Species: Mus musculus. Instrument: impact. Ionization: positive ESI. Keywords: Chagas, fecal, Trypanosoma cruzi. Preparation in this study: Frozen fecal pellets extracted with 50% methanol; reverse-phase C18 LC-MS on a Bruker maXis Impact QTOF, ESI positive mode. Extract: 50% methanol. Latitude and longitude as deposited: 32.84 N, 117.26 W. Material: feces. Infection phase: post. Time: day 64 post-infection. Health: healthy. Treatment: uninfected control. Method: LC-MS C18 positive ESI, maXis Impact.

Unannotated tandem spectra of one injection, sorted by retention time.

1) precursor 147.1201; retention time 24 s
61.017 53, 70.069 58, 84.048 999,
84.084 831, 85.091 306, 86.065 53,
86.097 73, 87.049 47, 91.058 99,
100.116 660, 101.120 62, 102.058 80,
128.052 66

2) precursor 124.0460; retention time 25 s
78.038 355, 79.042 81, 80.054 764,
81.054 47, 84.965 43, 95.052 62,
96.048 463, 106.035 53, 124.042 999

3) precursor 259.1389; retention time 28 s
84.049 187, 84.085 999, 86.100 501,
110.074 124, 114.059 121, 130.054 276,
130.090 110, 132.105 235, 147.080 85,
168.103 143, 170.084 174, 187.109 91,
195.115 356, 213.126 341

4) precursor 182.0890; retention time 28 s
77.043 47, 91.058 999, 92.061 46,
95.053 474, 103.058 40, 105.048 114,
107.052 201, 109.068 53, 118.068 84,
119.052 637, 120.055 51, 123.047 501,
136.079 682, 147.047 74

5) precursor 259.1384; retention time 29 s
84.048 95, 84.084 999, 86.100 478,
130.053 361, 130.090 113, 131.022 92,
132.105 239, 142.052 104, 162.064 72,
168.102 122, 170.083 122, 187.111 88,
195.116 449, 213.126 375

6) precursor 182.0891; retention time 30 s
77.043 47, 91.058 999, 92.061 51,
95.053 408, 105.048 140, 107.052 191,
109.067 45, 118.068 71, 119.052 629,
120.056 41, 123.047 475, 136.079 662,
137.081 38, 147.047 65

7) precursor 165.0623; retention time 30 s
77.044 245, 84.963 147, 91.058 259,
95.053 999, 96.057 55, 103.059 53,
105.048 506, 110.071 50, 119.022 42,
119.051 319, 120.057 49, 120.086 43,
123.047 359, 149.049 79

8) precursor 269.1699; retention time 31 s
83.064 46, 84.084 44, 86.101 32,
110.042 29, 110.074 480, 111.077 41,
119.039 30, 132.105 42, 136.065 209,
137.049 999, 138.053 88, 152.058 47,
156.077 34, 166.104 30

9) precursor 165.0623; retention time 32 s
77.043 241, 84.964 110, 91.058 471,
92.063 49, 94.043 71, 95.053 999,
103.058 113, 105.048 580, 110.074 50,
119.053 350, 120.060 47, 123.047 399,
124.051 54, 149.049 67

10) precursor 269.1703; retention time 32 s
83.065 57, 93.049 58, 110.074 809,
121.077 28, 130.090 47, 132.107 32,
136.064 341, 137.049 999, 138.053 50,
152.060 71, 156.082 30, 166.100 44,
175.122 30, 178.139 32

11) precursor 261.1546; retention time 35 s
84.049 179, 84.085 768, 85.087 76,
86.100 999, 130.054 377, 130.089 159,
132.106 616, 142.053 63, 147.079 131,
148.064 83, 170.085 63, 195.116 148,
213.127 112, 254.057 59

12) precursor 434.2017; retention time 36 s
84.085 185, 86.099 227, 127.091 249,
129.107 270, 130.091 180, 147.116 372,
169.101 999, 201.072 546, 257.198 152,
306.132 170, 319.153 185, 323.161 235,
392.179 373, 432.258 174

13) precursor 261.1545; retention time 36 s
84.047 178, 84.085 999, 86.100 671,
100.026 67, 102.061 77, 110.074 91,
129.107 101, 130.053 374, 130.091 168,
132.105 160, 147.079 106, 148.064 90,
195.115 193, 213.128 98

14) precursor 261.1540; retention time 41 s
69.074 55, 84.049 207, 84.085 305,
86.100 999, 102.058 93, 110.074 76,
129.104 100, 130.054 201, 130.090 145,
136.081 57, 148.064 138, 195.118 59,
213.125 62, 246.090 116

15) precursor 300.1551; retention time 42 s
84.048 33, 84.085 45, 103.058 38,
110.075 121, 121.068 999, 122.071 67,
130.089 39, 133.066 37, 137.048 35,
150.094 275, 151.097 35, 162.057 36,
282.108 34, 282.136 123

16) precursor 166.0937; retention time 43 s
77.043 42, 79.059 48, 91.058 82,
93.073 62, 95.053 42, 103.058 781,
104.060 54, 105.048 117, 118.069 22,
120.084 999, 121.088 64

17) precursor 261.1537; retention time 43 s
84.048 234, 84.085 422, 86.101 999,
102.058 117, 110.074 102, 116.074 58,
129.106 121, 130.053 235, 130.089 191,
136.076 67, 147.115 79, 148.063 228,
195.117 86, 213.128 82

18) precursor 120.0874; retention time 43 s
72.085 40, 77.042 327, 91.058 315,
92.059 56, 93.074 47, 95.053 257,
96.055 57, 102.049 60, 103.057 999,
104.060 134, 105.048 679, 106.051 109,
118.068 96, 120.085 177

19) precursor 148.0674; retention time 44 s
72.086 75, 77.042 97, 79.059 95,
84.048 660, 84.085 742, 85.088 80,
91.057 124, 100.114 57, 103.058 223,
105.049 349, 107.052 999, 108.056 101,
112.115 52, 120.084 65

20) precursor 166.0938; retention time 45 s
77.043 47, 79.058 48, 91.058 75,
93.074 67, 95.053 42, 103.058 761,
104.061 49, 105.048 115, 107.053 25,
120.084 999, 121.087 69

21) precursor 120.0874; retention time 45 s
77.043 274, 78.046 31, 80.054 26,
91.058 445, 93.071 32, 95.053 193,
96.056 44, 102.049 59, 103.058 999,
104.060 85, 105.048 738, 106.050 50,
118.068 108

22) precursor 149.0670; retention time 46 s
72.085 57, 77.043 56, 79.059 49,
84.049 401, 84.085 215, 86.997 49,
91.057 50, 95.051 101, 103.058 219,
105.007 63, 105.048 271, 107.053 999,
108.057 98, 112.114 41

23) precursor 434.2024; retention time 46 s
127.089 324, 137.049 289, 169.100 999,
201.071 697, 240.172 179, 257.200 163,
272.144 168, 289.171 143, 304.117 158,
306.132 161, 323.158 305, 374.170 151,
392.179 372, 416.180 223

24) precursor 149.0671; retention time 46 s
72.086 40, 77.043 60, 79.058 78,
84.049 273, 84.085 251, 86.997 39,
91.058 50, 95.053 96, 103.058 270,
105.047 295, 107.052 999, 108.055 90,
112.118 41, 120.082 33

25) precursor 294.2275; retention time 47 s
72.085 62, 84.084 54, 88.043 48,
107.053 348, 120.085 106, 130.053 44,
136.078 41, 149.064 89, 196.047 43,
206.120 999, 207.124 124, 222.027 61,
250.020 56, 277.193 117

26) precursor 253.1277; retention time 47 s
84.049 136, 84.085 179, 86.101 130,
110.074 163, 119.052 304, 120.084 524,
123.047 310, 130.090 106, 136.079 999,
137.049 608, 147.048 161, 165.057 425,
175.121 100, 182.083 201

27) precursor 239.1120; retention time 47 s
70.071 66, 84.085 95, 86.100 52,
91.058 125, 119.052 263, 123.047 324,
129.105 54, 136.079 999, 147.047 135,
150.059 97, 162.058 122, 165.058 269,
175.123 56, 182.083 93

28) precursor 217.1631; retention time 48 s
70.069 171, 72.085 999, 77.043 41,
84.085 213, 86.099 115, 88.044 60,
98.067 56, 103.057 150, 110.074 121,
116.074 513, 118.093 63, 120.084 306,
129.105 65, 130.090 83

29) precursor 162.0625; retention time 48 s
79.059 127, 89.043 503, 91.057 165,
103.058 582, 104.051 172, 105.049 402,
106.068 227, 107.053 268, 116.053 999,
117.059 116, 120.084 662, 133.057 178,
134.063 522, 144.047 380

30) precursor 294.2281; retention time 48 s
72.085 58, 84.085 28, 100.078 26,
107.052 314, 120.084 76, 130.052 27,
136.079 30, 149.062 89, 196.048 29,
206.120 999, 207.122 106, 222.028 42,
250.022 38, 277.194 81

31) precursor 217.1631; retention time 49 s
70.070 119, 72.085 999, 73.089 47,
84.084 108, 86.101 142, 103.058 69,
116.074 384, 117.076 53, 118.091 46,
120.083 127, 125.075 48, 129.105 58,
130.089 83, 202.103 61

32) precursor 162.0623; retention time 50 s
79.058 207, 89.043 677, 91.059 212,
103.058 584, 104.052 111, 105.047 224,
106.068 224, 107.053 383, 116.053 999,
117.059 188, 120.084 551, 133.055 211,
134.064 484, 144.049 433

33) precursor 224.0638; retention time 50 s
106.069 41, 107.053 26, 116.053 110,
134.063 213, 144.047 165, 162.058 999,
163.061 51, 164.036 64, 178.075 42

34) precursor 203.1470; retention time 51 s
69.074 59, 84.081 81, 86.100 999,
87.101 46, 103.058 65, 110.075 143,
120.085 103, 130.069 60, 130.096 52,
132.105 191, 136.082 62, 156.078 63,
162.057 103

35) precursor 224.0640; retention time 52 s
84.085 24, 89.042 23, 106.069 27,
107.052 33, 116.053 138, 120.084 45,
134.063 213, 135.066 21, 144.048 223,
162.058 999, 163.060 54, 164.037 78,
178.074 70

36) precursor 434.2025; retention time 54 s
127.090 357, 159.062 172, 169.100 999,
183.115 127, 201.072 669, 240.174 179,
257.199 181, 272.145 201, 289.170 172,
306.131 159, 323.159 351, 374.168 169,
392.180 358, 416.180 228

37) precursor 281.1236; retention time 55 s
84.086 57, 103.056 107, 110.075 32,
120.084 999, 121.086 104, 129.107 32,
130.068 26, 134.064 29, 134.101 25,
136.079 78, 151.125 47, 158.063 37,
165.058 58, 235.183 96

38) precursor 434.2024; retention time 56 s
127.090 392, 159.062 164, 169.100 999,
201.071 805, 235.058 133, 240.173 184,
257.199 192, 272.144 213, 289.170 184,
306.132 201, 323.159 369, 374.171 184,
392.180 450, 416.180 203

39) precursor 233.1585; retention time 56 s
72.085 66, 74.065 572, 84.048 70,
84.085 138, 86.100 999, 110.075 56,
120.084 178, 124.115 74, 130.091 83,
132.105 352, 133.106 59, 142.126 80,
147.116 78, 187.146 167

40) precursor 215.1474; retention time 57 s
70.070 328, 72.086 336, 84.085 190,
84.965 44, 110.075 112, 116.074 999,
120.090 62, 125.074 57, 129.104 39,
140.035 40

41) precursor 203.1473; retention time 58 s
84.084 136, 86.101 999, 87.102 60,
91.058 61, 103.058 52, 110.074 72,
128.051 47, 130.066 80, 132.105 404

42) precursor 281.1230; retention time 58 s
84.086 77, 86.101 68, 103.058 80,
110.074 61, 120.084 999, 121.089 93,
129.106 67, 130.090 83, 136.076 92,
147.116 66, 151.128 162, 158.093 52,
235.184 223, 236.186 75

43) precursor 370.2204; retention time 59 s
84.050 89, 84.085 89, 110.074 999,
116.075 126, 120.085 95, 136.079 370,
141.071 118, 156.079 86, 159.080 105,
166.102 307, 182.084 122, 211.121 144,
239.118 229, 352.201 127

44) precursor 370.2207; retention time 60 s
102.059 72, 110.074 999, 111.076 74,
120.084 73, 130.089 109, 136.080 432,
147.114 66, 156.080 80, 165.056 140,
166.100 335, 182.085 99, 211.124 160,
239.115 164, 352.200 88

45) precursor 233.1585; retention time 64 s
69.076 54, 74.065 999, 75.069 35,
84.049 71, 84.085 89, 86.100 959,
87.102 45, 110.076 55, 120.084 105,
126.131 39, 132.105 345, 142.126 93,
169.135 101, 187.147 152

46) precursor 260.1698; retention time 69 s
70.070 67, 83.064 168, 84.048 999,
84.084 231, 86.100 841, 102.058 190,
110.076 112, 120.084 131, 129.071 76,
130.094 77, 132.105 220, 143.122 252,
197.131 226, 242.149 162

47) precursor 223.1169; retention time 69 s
84.048 45, 91.059 38, 103.058 199,
107.051 66, 108.070 40, 110.072 41,
120.083 999, 121.088 86, 129.103 48,
130.068 130, 132.047 84, 146.063 46,
160.105 75, 186.092 63

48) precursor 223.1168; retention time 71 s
84.083 40, 91.058 32, 103.058 187,
105.050 36, 108.072 58, 110.072 35,
120.084 999, 121.089 54, 123.048 52,
130.067 108, 132.049 36, 146.063 68,
185.085 51, 186.094 47

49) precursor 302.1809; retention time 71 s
70.069 159, 86.100 167, 127.052 146,
129.105 205, 130.090 131, 157.102 175,
158.096 111, 185.086 333, 186.092 999,
187.144 215, 204.034 116, 215.141 437,
221.061 369, 223.054 137

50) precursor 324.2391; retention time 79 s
72.086 193, 84.049 95, 86.102 92,
110.073 145, 112.116 59, 120.086 79,
129.105 95, 132.084 134, 137.063 899,
138.065 84, 179.073 143, 236.130 999,
237.134 193, 307.201 168

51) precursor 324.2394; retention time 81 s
84.084 58, 86.100 63, 102.059 88,
110.073 109, 132.083 96, 136.079 99,
137.063 675, 138.063 57, 147.116 71,
179.072 66, 236.130 999, 237.133 136,
253.155 65, 307.206 112

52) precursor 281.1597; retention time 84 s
72.085 533, 91.058 121, 110.075 65,
116.073 92, 119.051 212, 120.084 83,
123.046 186, 136.079 999, 137.081 65,
147.049 129, 158.096 60, 165.057 426,
175.121 52, 182.084 169

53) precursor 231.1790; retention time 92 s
69.075 87, 70.071 217, 72.086 29,
74.066 27, 84.084 121, 86.100 999,
120.084 27, 130.070 31, 132.086 42,
146.096 28

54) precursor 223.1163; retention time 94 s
84.085 86, 86.101 56, 97.972 27,
103.058 118, 120.084 999, 121.086 90,
129.105 39, 130.070 30, 130.090 59,
131.052 31, 134.063 104, 149.061 26,
160.116 24, 166.089 80

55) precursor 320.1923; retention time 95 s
86.101 257, 98.065 152, 102.059 150,
110.075 125, 116.074 999, 130.091 97,
132.084 134, 132.104 291, 143.085 340,
144.083 167, 159.096 243, 161.096 294,
197.133 119, 233.151 140

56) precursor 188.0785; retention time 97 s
84.084 106, 91.059 142, 115.058 247,
116.056 60, 117.062 136, 118.069 999,
130.092 50, 142.068 262, 143.076 827,
144.048 67, 144.083 341, 146.063 349,
155.063 86, 170.065 134

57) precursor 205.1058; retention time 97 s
91.059 64, 115.057 192, 117.062 105,
118.068 999, 130.069 147, 132.084 300,
142.068 258, 143.076 481, 144.083 445,
146.063 962, 155.062 79, 159.095 165,
170.063 198, 188.073 146

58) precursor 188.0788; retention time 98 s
91.058 217, 115.058 380, 116.062 62,
117.062 140, 118.068 999, 119.072 80,
127.059 25, 132.083 30, 142.068 330,
143.076 773, 144.083 301, 146.063 305,
155.063 66, 170.063 112

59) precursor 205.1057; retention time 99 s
91.057 66, 115.058 166, 117.062 141,
118.068 961, 130.068 166, 132.084 303,
142.068 255, 143.076 488, 144.084 483,
146.063 999, 155.063 58, 159.094 180,
170.063 191, 188.073 154

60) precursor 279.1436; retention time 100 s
70.070 112, 84.084 81, 91.058 148,
100.078 102, 110.073 64, 114.059 58,
116.074 304, 118.068 60, 119.053 182,
120.084 80, 123.082 80, 130.092 54,
136.078 999, 137.082 111

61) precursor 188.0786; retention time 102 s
91.057 200, 115.058 371, 116.064 98,
117.062 176, 118.068 999, 119.071 59,
127.057 26, 128.054 29, 142.068 305,
143.076 863, 144.083 319, 146.063 367,
155.063 80, 170.063 96

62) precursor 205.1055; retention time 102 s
115.057 172, 117.062 124, 118.068 959,
119.072 65, 130.068 185, 132.084 299,
142.068 231, 143.076 487, 144.083 458,
146.063 999, 147.067 72, 159.095 178,
170.063 191, 188.073 140

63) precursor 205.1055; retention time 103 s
91.058 86, 115.057 186, 117.061 145,
118.068 999, 119.072 66, 130.068 197,
132.084 300, 142.068 240, 143.076 491,
144.084 516, 146.063 994, 159.095 180,
170.063 190, 188.074 161

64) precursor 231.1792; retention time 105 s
69.075 119, 70.070 40, 72.086 246,
84.084 57, 86.100 999, 87.104 31,
110.076 34, 116.078 28, 120.084 26,
132.106 36, 146.094 33, 175.121 26

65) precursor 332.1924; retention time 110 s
72.087 127, 84.048 257, 86.100 999,
90.059 106, 102.059 300, 129.105 135,
130.088 98, 136.080 159, 146.062 83,
155.084 182, 201.090 954, 215.141 347,
243.130 75, 330.032 83

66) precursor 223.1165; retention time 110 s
84.087 77, 103.058 99, 107.064 84,
108.072 279, 120.084 999, 121.086 75,
130.069 49, 130.088 42, 131.052 47,
166.089 83, 169.068 45, 185.085 192,
186.092 274, 221.060 63

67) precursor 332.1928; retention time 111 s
72.087 69, 84.048 159, 86.100 943,
90.059 169, 102.057 213, 110.074 140,
129.106 146, 136.079 104, 146.062 140,
155.084 317, 175.122 96, 183.080 70,
201.090 999, 215.143 339

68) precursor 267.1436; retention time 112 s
74.064 156, 84.082 86, 86.100 81,
103.056 81, 107.052 79, 110.073 89,
120.084 999, 121.086 92, 144.081 109,
146.064 104, 156.079 111, 158.096 121,
166.088 345, 188.061 100

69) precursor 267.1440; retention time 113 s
70.071 40, 74.063 132, 84.084 32,
86.098 39, 103.058 56, 110.076 78,
120.084 999, 121.086 85, 129.105 63,
146.064 58, 158.098 43, 166.090 152,
167.092 32, 188.072 79

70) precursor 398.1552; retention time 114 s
70.070 72, 118.034 115, 146.063 125,
147.062 999, 149.078 297, 151.987 462,
176.024 76, 186.091 76, 188.073 297,
197.043 98, 215.139 178, 268.080 608,
269.083 74, 380.132 240

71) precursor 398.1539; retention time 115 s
118.036 254, 130.036 88, 142.088 101,
147.026 80, 147.061 999, 149.079 274,
151.987 577, 153.983 78, 188.074 170,
197.044 109, 205.049 82, 268.080 611,
270.078 98, 380.132 359

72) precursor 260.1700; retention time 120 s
84.048 138, 84.085 64, 86.101 700,
95.064 104, 101.074 86, 103.057 57,
120.085 165, 129.068 73, 129.105 96,
130.093 58, 132.105 999, 133.109 77,
143.121 734, 189.127 212

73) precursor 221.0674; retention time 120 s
70.071 48, 107.063 168, 108.071 579,
110.076 45, 159.085 54, 160.088 41,
169.066 92, 170.073 64, 185.085 540,
186.092 999

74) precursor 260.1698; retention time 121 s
84.047 123, 86.101 976, 95.064 155,
107.054 69, 110.073 102, 120.084 254,
129.106 116, 130.089 115, 132.105 999,
143.122 593, 144.126 85, 189.126 346,
195.001 72, 231.019 98

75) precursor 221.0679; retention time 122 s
86.101 48, 107.064 323, 108.071 903,
110.074 113, 121.031 55, 146.074 46,
159.081 75, 169.063 85, 170.075 49,
185.084 713, 186.092 999, 187.093 79

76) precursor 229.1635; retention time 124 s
70.069 257, 72.085 125, 84.085 146,
86.100 999, 87.103 64, 91.059 70,
110.075 160, 116.074 761, 121.035 82,
132.085 51, 156.079 61, 158.093 80,
159.099 48, 175.121 203

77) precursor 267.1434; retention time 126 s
74.064 161, 84.084 32, 91.057 29,
103.059 38, 110.075 46, 120.084 999,
121.086 67, 129.107 30, 131.051 35,
136.079 44, 146.063 56, 149.063 31,
166.088 240, 176.110 27

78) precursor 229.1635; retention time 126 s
69.074 95, 70.070 457, 72.084 88,
84.086 104, 86.100 825, 87.105 59,
110.074 135, 116.074 999, 130.078 62,
158.097 72, 175.121 110, 183.075 54

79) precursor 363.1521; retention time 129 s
86.039 96, 110.073 52, 120.082 38,
144.083 49, 150.057 68, 167.110 46,
187.147 36, 232.110 86, 260.106 341,
276.099 49, 278.115 412, 279.113 41,
304.095 999, 305.097 116

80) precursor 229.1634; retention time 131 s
69.075 36, 70.070 270, 72.085 30,
84.085 46, 86.100 639, 110.073 42,
116.074 999, 117.079 45, 185.075 33,
229.160 24

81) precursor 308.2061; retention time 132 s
84.085 193, 110.074 154, 120.085 220,
130.089 210, 137.111 999, 166.090 145,
177.105 123, 220.184 188, 221.166 345,
222.199 163, 223.110 121, 262.195 122,
264.208 500, 266.189 472

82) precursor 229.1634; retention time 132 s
69.075 76, 70.070 333, 72.086 26,
84.087 38, 86.100 708, 98.063 22,
110.076 38, 116.074 999, 117.079 29

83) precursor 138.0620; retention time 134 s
78.038 999, 79.046 699, 80.051 113,
93.061 75, 94.070 53, 96.048 896,
97.053 95, 108.048 305, 111.035 83,
124.045 359

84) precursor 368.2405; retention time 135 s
110.074 999, 111.077 68, 120.084 217,
130.088 80, 136.078 79, 144.083 121,
156.080 60, 164.122 387, 178.136 106,
209.142 580, 210.143 73, 223.158 143,
237.138 121, 251.148 55

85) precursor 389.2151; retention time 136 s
70.070 293, 84.048 767, 86.101 393,
102.058 284, 129.070 433, 132.105 417,
167.084 584, 195.076 300, 197.129 294,
212.105 999, 215.140 549, 230.116 212,
240.101 260, 243.136 252

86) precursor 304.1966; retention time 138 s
72.085 185, 74.065 309, 84.085 143,
86.101 722, 100.079 527, 101.075 158,
102.095 305, 110.069 141, 123.120 150,
132.105 426, 145.100 999, 173.095 144,
185.167 165, 233.151 176

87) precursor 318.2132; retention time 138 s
72.085 159, 84.048 133, 86.101 199,
101.075 173, 116.073 214, 120.084 166,
128.111 199, 129.104 143, 132.105 322,
143.083 154, 161.095 196, 173.131 999,
211.085 137, 219.137 142

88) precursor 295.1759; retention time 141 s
84.085 198, 86.101 999, 87.105 85,
110.073 88, 119.052 102, 120.085 89,
123.047 84, 129.106 132, 130.088 115,
136.079 463, 137.063 135, 147.116 87,
165.057 244, 182.084 124

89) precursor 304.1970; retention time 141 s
72.086 127, 74.065 341, 84.085 182,
86.100 488, 100.079 600, 101.075 136,
110.074 474, 125.064 169, 130.090 154,
132.105 523, 145.100 999, 146.083 162,
203.141 166, 233.153 214

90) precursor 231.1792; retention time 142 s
69.075 53, 70.070 353, 71.074 31,
72.085 958, 73.087 36, 84.084 97,
86.101 733, 87.103 37, 110.074 71,
116.074 999, 117.078 75, 130.091 43,
132.107 60, 175.121 35

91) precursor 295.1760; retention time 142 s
84.085 176, 86.100 999, 110.076 76,
120.084 100, 123.048 76, 129.106 160,
130.090 190, 136.079 508, 137.062 151,
147.047 88, 147.115 175, 165.057 184,
175.118 74, 182.084 156
